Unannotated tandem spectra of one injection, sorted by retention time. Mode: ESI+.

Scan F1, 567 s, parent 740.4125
398.2410	24
448.2458	254
449.2489	70
528.3448	29
664.3961	909
665.3994	409
666.4034	81
740.4120	999

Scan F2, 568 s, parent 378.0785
209.1282	154
218.1283	66
261.0606	84
272.0526	717
273.0565	171
275.1745	80
292.2022	147
293.1870	77
300.0474	194
301.0509	50
302.1862	112
303.1888	49
317.0499	238
318.0539	75
340.6842	76
360.0690	204
376.2589	999
378.0792	752

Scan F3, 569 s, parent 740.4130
398.2412	36
448.2465	151
449.2502	39
528.3455	35
661.8916	18
664.3978	828
665.4006	367
666.4037	76
740.4127	999

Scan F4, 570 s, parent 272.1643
130.0651	67
144.0805	64
172.0753	67
173.0833	127
174.0882	50
184.0752	74
186.0909	43
198.0903	118
212.1083	92
272.1646	999

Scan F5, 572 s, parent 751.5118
376.2593	999
377.2627	231
378.0787	42
378.2668	27
394.2698	30
398.2411	110
399.2451	26

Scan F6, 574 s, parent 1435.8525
95.0860	144
246.1495	131
272.1649	134
283.1684	102
285.1842	102
290.1750	141
361.2526	146
379.2640	309
396.2908	93
405.2426	107
423.2524	185
642.4159	437
643.4194	208
686.4049	129
718.4296	999
719.4324	497
720.4357	104
1435.8552	174

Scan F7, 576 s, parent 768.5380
376.2589	460
377.2620	103
393.2852	169
394.2866	46
398.2407	999

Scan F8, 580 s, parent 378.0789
209.1285	75
218.1294	38
261.0606	95
272.0528	999
273.0561	193
274.0499	40
275.1763	44
292.2018	73
300.0476	248
301.0513	59
302.1868	64
317.0505	335
318.0544	70
340.6842	49
360.0692	306
361.0719	60
376.2594	408
378.0796	881

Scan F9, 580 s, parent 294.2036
180.1014	104
181.1085	63
183.0452	62
203.0867	62
204.0938	95
206.1172	70
215.0857	357
216.0899	107
233.0957	85
242.0740	68
243.0795	192
245.1999	80
261.0915	517
262.0948	102
278.0938	456
279.0967	108
292.2277	338
294.2047	999

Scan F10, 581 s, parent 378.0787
261.0605	96
272.0529	999
273.0558	195
274.0506	44
288.0483	29
289.0557	29
300.0479	260
301.0512	62
317.0506	345
318.0543	76
360.0689	326
361.0725	71
376.2597	106
378.0799	987

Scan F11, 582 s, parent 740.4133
206.1151	14
364.1015	13
448.2461	200
449.2495	52
528.3459	32
664.3975	622
665.4016	296
666.4044	62
740.4127	999

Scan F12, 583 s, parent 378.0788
261.0605	101
272.0524	999
273.0555	204
274.0504	43
288.0474	34
289.0551	22
300.0473	257
301.0508	64
317.0500	349
318.0537	73
360.0685	313
361.0716	65
376.2588	70
378.0793	905

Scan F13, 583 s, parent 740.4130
406.2374	14
448.2451	185
449.2491	46
528.3455	35
529.3486	13
664.3972	662
665.4001	301
666.4034	63
740.4124	999

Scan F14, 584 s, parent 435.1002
178.0979	26
224.0667	39
261.0599	68
272.0527	999
273.0561	186
300.0475	498
301.0501	119
317.0503	441
318.0536	93
360.0681	299
361.0731	62
378.0798	290
379.0827	59
435.1008	936

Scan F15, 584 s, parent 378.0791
261.0609	102
272.0527	999
273.0554	196
274.0500	44
288.0479	36
289.0543	22
300.0480	278
301.0511	72
317.0505	337
318.0539	69
340.6840	24
360.0684	280
361.0718	55
376.2587	82
378.0789	832

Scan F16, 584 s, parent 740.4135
206.1144	16
448.2451	169
449.2503	40
528.3447	36
664.3963	763
665.3997	346
666.4039	78
740.4116	999

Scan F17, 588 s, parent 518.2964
120.0811	131
167.0585	35
218.1898	999
219.1939	159
301.1161	48
518.2966	463

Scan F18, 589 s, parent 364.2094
142.0473	110
364.2097	999

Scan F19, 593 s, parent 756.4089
123.0646	27
206.1143	28
331.1498	62
448.2455	443
449.2475	117
476.2403	187
477.2443	35
680.3901	304
681.3931	127
754.3880	59
756.4050	999

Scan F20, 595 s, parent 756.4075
331.1509	42
406.2343	37
448.2455	438
449.2491	100
476.2414	132
477.2425	41
680.3924	227
681.3976	94
682.3953	28
754.3972	56
756.4063	999

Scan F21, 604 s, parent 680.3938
70.0645	37
448.2469	195
449.2461	71
680.3912	999

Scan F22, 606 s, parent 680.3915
70.0657	43
217.1318	25
448.2462	197
449.2480	65
680.3911	999

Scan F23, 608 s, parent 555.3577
270.1852	999
271.1883	161
286.1800	714
287.1836	114

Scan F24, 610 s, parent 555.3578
270.1850	999
271.1884	159
286.1796	455
287.1833	87

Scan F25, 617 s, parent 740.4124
123.0648	43
206.1166	35
233.1287	81
261.1230	35
312.1936	53
376.1869	87
406.2384	54
430.2354	40
437.1945	186
448.2463	999
449.2509	284
662.3837	61
663.3828	40
664.3958	908
665.4002	360
666.4048	77
738.3947	152
740.4119	868

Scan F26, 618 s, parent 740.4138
123.0652	42
206.1144	45
233.1276	83
261.1231	39
312.1938	69
376.1844	84
406.2361	58
431.2492	49
437.1916	134
448.2455	999
449.2496	278
450.2500	35
662.3786	49
664.3961	845
665.3987	339
666.3986	84
738.3934	98
740.4113	910

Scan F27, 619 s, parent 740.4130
123.0646	38
206.1151	32
233.1282	60
312.1933	75
314.1714	31
376.1881	38
406.2347	77
431.2492	50
437.1927	93
438.1966	30
448.2457	999
449.2489	252
450.2558	44
664.3959	593
665.3990	286
666.4047	50
738.3954	59
740.4104	658

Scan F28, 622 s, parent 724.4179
123.0648	18
312.1946	15
432.2500	138
433.2534	36
528.3435	38
648.4014	758
649.4040	338
650.4053	72
724.4149	999

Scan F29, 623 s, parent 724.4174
297.1704	20
432.2515	165
433.2535	48
528.3445	44
529.3511	20
648.4022	831
649.4062	377
650.4092	79
724.4175	999

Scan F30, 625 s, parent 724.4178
432.2507	188
433.2530	52
528.3455	45
648.4023	856
649.4051	378
650.4090	75
724.4175	999

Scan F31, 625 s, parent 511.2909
123.0439	61
167.1425	42
291.1449	105
314.1022	69
317.1223	50
511.2924	999

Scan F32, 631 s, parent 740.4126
122.0578	21
123.0649	51
176.1032	49
206.1152	47
241.1206	39
286.1421	31
312.1931	68
314.1736	35
430.2363	51
448.2448	788
449.2484	205
450.2599	264
664.3953	477
665.3987	224
666.4099	248
738.3930	63
740.4111	999

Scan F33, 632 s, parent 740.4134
123.0650	58
176.1047	30
206.1141	43
286.1412	34
312.1933	46
314.1734	52
406.2361	24
430.2339	46
448.2453	760
449.2484	179
450.2610	287
451.2625	23
664.3955	444
665.3990	220
666.4118	246
667.4141	38
738.3969	50
740.4102	999

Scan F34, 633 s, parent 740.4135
123.0649	34
176.1044	40
206.1150	33
241.1189	37
312.1942	50
314.1729	44
406.2359	27
430.2336	46
432.2521	34
448.2453	759
449.2499	227
450.2592	218
664.3969	481
665.4008	205
666.4098	188
667.4116	28
738.3962	43
740.4127	999

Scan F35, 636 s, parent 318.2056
120.0807	612
135.1161	54
166.0863	493
318.2034	999

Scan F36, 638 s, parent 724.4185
432.2505	180
433.2538	40
528.3446	43
648.4006	896
649.4038	403
650.4071	81
724.4156	999

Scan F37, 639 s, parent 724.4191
123.0657	23
176.1042	19
206.1143	21
432.2498	176
433.2541	35
510.3334	28
528.3448	41
646.3860	279
647.3886	196
648.4012	819
649.4041	336
650.4085	85
722.4005	360
724.4150	999

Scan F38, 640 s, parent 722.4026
123.0649	38
176.1035	31
206.1144	33
241.1216	23
313.1626	34
392.2216	25
432.2523	67
510.3341	79
511.3363	24
646.3859	952
647.3898	414
648.4002	392
649.4049	52
722.4006	999

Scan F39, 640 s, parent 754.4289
206.1149	16
542.3597	37
678.4122	625
679.4160	295
680.4204	66
754.4269	999

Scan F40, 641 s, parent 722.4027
123.0649	28
206.1153	31
241.1201	20
313.1641	22
392.2189	23
510.3331	66
511.3365	27
646.3848	953
647.3892	425
648.3939	142
722.4005	999

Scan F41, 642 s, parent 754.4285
123.0652	18
206.1144	14
542.3609	33
678.4114	673
679.4140	309
680.4175	74
754.4256	999

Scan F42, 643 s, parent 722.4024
123.0652	21
176.1042	20
206.1149	27
313.1634	24
392.2188	19
432.2524	21
510.3335	52
646.3857	860
647.3887	392
648.3962	144
722.3997	999

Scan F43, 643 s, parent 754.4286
313.1642	15
542.3580	35
678.4111	713
679.4146	327
680.4174	68
754.4261	999

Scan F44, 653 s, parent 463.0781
317.0507	68
318.0571	67
359.0840	152
360.0157	49
361.0215	107
376.0461	649
377.0487	152
385.0999	93
401.0396	50
403.0541	46
417.0730	149
418.0784	84
463.0778	999

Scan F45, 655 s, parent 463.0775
285.0781	51
317.0495	87
359.0846	135
361.0212	135
376.0464	656
377.0492	171
417.0732	156
418.0768	68
463.0778	999

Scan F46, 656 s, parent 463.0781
317.0495	76
359.0849	190
361.0235	95
376.0461	609
377.0497	142
385.1009	55
417.0753	134
418.0795	84
463.0777	999

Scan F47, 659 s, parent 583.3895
284.2000	999
285.2032	209
300.1949	571
301.1984	108

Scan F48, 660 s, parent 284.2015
118.0648	14
130.0648	22
144.0803	114
145.0865	30
172.0752	57
173.0841	459
174.0872	144
184.0750	152
185.0796	26
186.0906	131
187.0972	51
198.0907	126
199.0968	44
200.1061	52
212.1063	44
213.1124	18
214.1216	17
284.2015	999

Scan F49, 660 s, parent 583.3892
284.2000	999
285.2034	202
300.1951	554
301.1986	107

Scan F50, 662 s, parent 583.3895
284.2005	999
285.2039	191
286.2082	20
300.1952	551
301.1987	116

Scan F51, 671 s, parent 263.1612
120.0448	211
263.1610	999

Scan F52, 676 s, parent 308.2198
122.0596	63
125.0604	89
150.0545	36
166.1585	39
220.1688	61
236.2021	34
308.2212	999

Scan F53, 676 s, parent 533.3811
263.1628	530
264.1634	95
293.1733	103
293.2086	999
294.2137	126
352.2287	55

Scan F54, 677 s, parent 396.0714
271.0993	25
288.1010	36
299.0940	36
316.0976	156
317.1044	999
318.1082	195
396.0724	55

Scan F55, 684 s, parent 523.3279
296.1640	16
312.1578	21
324.1581	33
341.1620	102
342.1692	78
343.1726	17
355.1777	31
356.1845	150
357.1876	32
409.1905	25
419.2065	15
423.2027	21
437.2214	20
493.2816	71
494.2830	17
507.2984	33
523.3277	999

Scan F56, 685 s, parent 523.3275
296.1631	22
312.1573	16
324.1581	37
340.1530	20
341.1609	111
342.1698	85
355.1775	28
356.1843	153
357.1876	29
409.1863	35
419.2080	17
423.2026	27
437.2206	27
465.2870	18
493.2809	68
494.2836	24
507.2988	41
523.3286	999

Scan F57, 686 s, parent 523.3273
296.1621	27
312.1563	36
324.1581	43
340.1529	23
341.1608	113
342.1687	110
355.1780	34
356.1841	167
357.1869	32
409.1854	30
419.2072	21
423.2054	22
437.2162	29
493.2823	64
494.2861	23
507.2970	50
523.3273	999

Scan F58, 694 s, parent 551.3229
328.1537	54
343.1419	70
384.1801	46
495.2938	157
496.3019	62
551.3220	999

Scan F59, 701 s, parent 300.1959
144.0805	86
158.0588	47
172.0761	164
173.0835	230
176.0700	79
184.0765	70
186.0923	87
198.0919	114
300.1947	999

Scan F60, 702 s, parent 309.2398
167.1416	33
231.0801	53
232.0845	63
259.0740	66
260.0826	171
261.0863	81
275.1064	89
276.1106	52
292.1079	108
293.1121	59
307.1324	40
309.2397	999

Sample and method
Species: Burkholderia
Acquired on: impact
Extract: solid-phase extraction
Strain: Burkholderia multivorans CF-1
Medium: LB
Time: 48 h
Project: Burkholderia trimethoprim LB
